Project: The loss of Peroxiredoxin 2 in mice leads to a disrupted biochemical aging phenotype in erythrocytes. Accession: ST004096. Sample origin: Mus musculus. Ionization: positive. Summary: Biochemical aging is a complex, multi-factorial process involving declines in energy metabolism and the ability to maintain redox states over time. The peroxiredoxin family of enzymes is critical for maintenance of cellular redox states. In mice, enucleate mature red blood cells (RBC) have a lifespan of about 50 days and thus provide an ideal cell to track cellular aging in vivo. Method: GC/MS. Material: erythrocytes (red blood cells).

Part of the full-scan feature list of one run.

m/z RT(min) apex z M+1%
191.2 4.75 2.1e5 - -
144.5 4.75 1.1e5 - -
132.1 4.75 1.0e5 - -
119.0 4.75 1.0e5 - -
145.3 4.75 9.7e4 - -
61.1 4.75 9.1e4 - -
206.2 4.76 9.7e4 - -
102.3 4.76 8.4e4 - -
94.3 4.76 6.6e4 - -
282.1 4.76 6.5e4 - -
68.0 4.78 2.9e5 - -
169.1 4.78 7.6e4 - -
96.2 4.78 2.5e5 - -
50.5 4.79 7.9e4 - -
193.3 4.79 7.8e4 - -
130.1 4.80 7.1e4 - -
208.2 4.82 2.3e5 - -
68.6 4.82 1.3e5 - -
145.6 4.84 7.2e4 - -
91.0 4.85 1.9e5 - -
79.1 4.85 1.2e5 - -
58.1 4.85 1.0e5 - -
355.2 4.85 7.9e4 - -
83.2 4.86 3.3e5 - -
59.1 4.86 3.1e5 - -
54.2 4.86 2.6e5 - -
70.0 4.86 2.1e5 - -
89.1 4.86 1.9e5 - -
66.2 4.86 1.7e5 - -
61.1 4.86 1.7e5 - -
57.1 4.86 1.6e5 - -
56.1 4.86 1.5e5 - -
107.1 4.86 1.2e5 - -
187.7 4.88 1.6e5 - -
355.1 4.88 1.1e5 - -
189.2 4.88 8.0e4 - -
188.2 4.89 3.2e5 - -
59.0 4.89 3.0e5 - -
203.2 4.89 2.6e5 - -
142.2 4.89 1.2e5 - -
87.1 4.89 1.0e5 - -
116.0 4.89 9.1e4 - -
102.9 4.89 8.6e4 - -
61.1 4.89 7.9e4 - -
56.1 4.89 2.3e5 - -
142.5 4.89 1.6e5 - -
282.0 4.90 7.0e4 - -
206.3 4.92 1.7e5 - -
71.1 4.92 1.4e5 - -
145.3 4.92 1.2e5 - -
86.1 4.92 1.2e5 - -
87.1 4.92 1.0e5 - -
204.2 4.92 3.4e5 - -
66.0 4.92 3.2e5 1 10
59.1 4.92 2.9e5 - -
146.2 4.92 2.9e5 - -
133.1 4.92 2.1e5 1 12
58.1 4.92 2.1e5 - -
131.2 4.92 1.4e5 - -
57.1 4.92 1.2e5 - -
267.0 4.92 1.1e5 - -
117.1 4.92 1.1e5 - -
205.4 4.92 1.0e5 - -
177.3 4.92 9.4e4 1 18
225.2 4.92 9.0e4 - -
98.9 4.92 8.1e4 - -
80.3 4.92 7.8e4 - -
118.9 4.92 6.7e4 - -
94.5 4.92 6.5e4 - -
80.7 4.92 1.6e5 - -
100.1 4.92 1.6e5 - -
204.8 4.92 1.5e5 - -
130.8 4.92 1.3e5 - -
96.0 4.93 7.0e4 - -
191.1 4.95 1.0e5 - -
58.6 4.95 8.0e4 - -
209.1 4.96 8.7e4 - -
192.8 4.97 7.2e4 - -
170.1 4.97 7.7e4 - -
145.7 4.98 7.5e4 - -
147.9 4.99 7.8e4 - -
281.1 4.99 1.3e5 - -
120.0 5.00 8.8e4 - -
282.1 5.00 7.8e4 - -
96.2 5.00 8.6e4 - -
144.2 5.02 2.0e5 - -
59.1 5.02 1.6e5 - -
70.1 5.02 1.0e5 - -
56.0 5.02 8.6e4 - -
128.9 5.02 7.9e4 - -
129.6 5.02 1.7e5 - -
71.7 5.02 1.5e5 - -
86.1 5.02 9.3e4 - -
117.2 5.02 8.0e4 - -
267.1 5.03 1.7e5 1 25
355.2 5.04 1.0e5 1 36
89.2 5.04 7.6e4 - -
158.3 5.08 3.1e5 1 19
116.2 5.08 1.4e5 - -
186.3 5.09 7.1e4 - -
71.3 5.09 6.5e4 - -
58.2 5.09 8.9e4 - -
86.1 5.10 2.6e5 - -
206.6 5.10 2.0e5 - -
149.2 5.10 1.1e5 1 15
145.7 5.10 8.3e4 - -
87.1 5.10 6.5e4 - -
231.1 5.11 2.6e5 1 18
216.1 5.11 2.1e5 - -
133.0 5.11 1.6e5 - -
131.0 5.11 1.2e5 - -
70.1 5.11 7.9e4 - -
100.0 5.11 7.5e4 - -
187.2 5.11 6.7e4 - -
58.0 5.11 8.1e4 - -
69.1 5.11 2.0e5 - -
146.4 5.11 1.9e5 - -
267.1 5.12 1.2e5 - -
193.1 5.12 9.6e4 - -
120.1 5.12 8.6e4 - -
355.2 5.12 8.3e4 - -
204.3 5.13 7.0e4 - -
190.2 5.13 6.5e4 - -
145.8 5.13 9.3e4 - -
206.3 5.14 1.0e5 - -
280.9 5.14 8.4e4 - -
78.0 5.16 6.6e4 - -
280.9 5.20 1.1e5 - -
190.6 5.21 6.6e4 - -
242.4 5.22 9.9e4 - -
192.1 5.22 1.8e5 - -
100.1 5.22 1.2e5 - -
242.1 5.23 1.1e5 - -
58.2 5.23 9.3e4 - -
132.9 5.24 8.1e4 - -
117.1 5.25 2.0e5 - -
191.1 5.25 1.9e5 - -
146.6 5.26 2.7e5 - -
170.2 5.26 8.6e4 - -
209.1 5.27 1.3e5 - -
146.3 5.28 9.9e4 - -
205.4 5.28 8.0e4 - -
179.1 5.28 8.2e4 - -
96.1 5.31 6.7e4 - -
84.1 5.31 1.1e5 - -
100.0 5.31 9.0e4 - -
281.2 5.31 2.3e5 1 29
146.0 5.31 1.1e5 - -
71.1 5.31 7.3e4 - -
196.3 5.31 7.0e4 - -
105.1 5.32 2.7e5 - -
78.1 5.32 2.6e5 - -
188.1 5.32 2.5e5 - -
146.4 5.32 2.3e5 - -
114.1 5.32 2.2e5 - -
133.1 5.32 2.1e5 1 17
216.2 5.32 2.0e5 - -
59.1 5.32 1.6e5 - -
89.2 5.32 1.5e5 - -
51.2 5.32 1.2e5 - -
57.1 5.32 1.2e5 - -
104.3 5.32 1.1e5 - -
66.1 5.32 1.0e5 - -
102.7 5.32 8.6e4 - -
119.2 5.32 7.5e4 - -
189.2 5.32 6.9e4 - -
117.1 5.32 6.9e4 - -
55.1 5.32 6.7e4 - -
63.1 5.32 1.5e5 - -
79.1 5.32 1.5e5 1 11
70.1 5.32 9.4e4 - -
58.1 5.32 7.5e4 - -
106.1 5.32 7.1e4 - -
103.1 5.33 1.1e5 - -
115.2 5.33 9.5e4 - -
50.3 5.33 8.5e4 - -
64.2 5.33 7.2e4 - -
68.6 5.33 9.4e4 - -
130.2 5.36 1.4e5 - -
131.2 5.36 7.0e4 - -
202.5 5.37 8.1e4 - -
144.1 5.38 2.6e5 - -
188.2 5.38 1.8e5 - -
116.7 5.38 6.8e4 - -
58.1 5.39 1.3e5 - -
205.5 5.39 8.4e4 - -
211.1 5.39 1.1e5 1 10
206.5 5.40 8.0e4 - -
245.2 5.41 1.2e5 - -
148.1 5.42 2.7e5 - -
146.2 5.42 1.7e5 - -
244.6 5.42 8.3e4 - -
173.2 5.42 7.8e4 - -
151.1 5.42 3.2e5 1 20
223.2 5.42 2.2e5 - -
209.2 5.42 2.0e5 1 21
261.3 5.42 1.9e5 1 22
168.0 5.42 1.9e5 - -
232.1 5.42 1.7e5 - -
226.1 5.42 1.6e5 - -
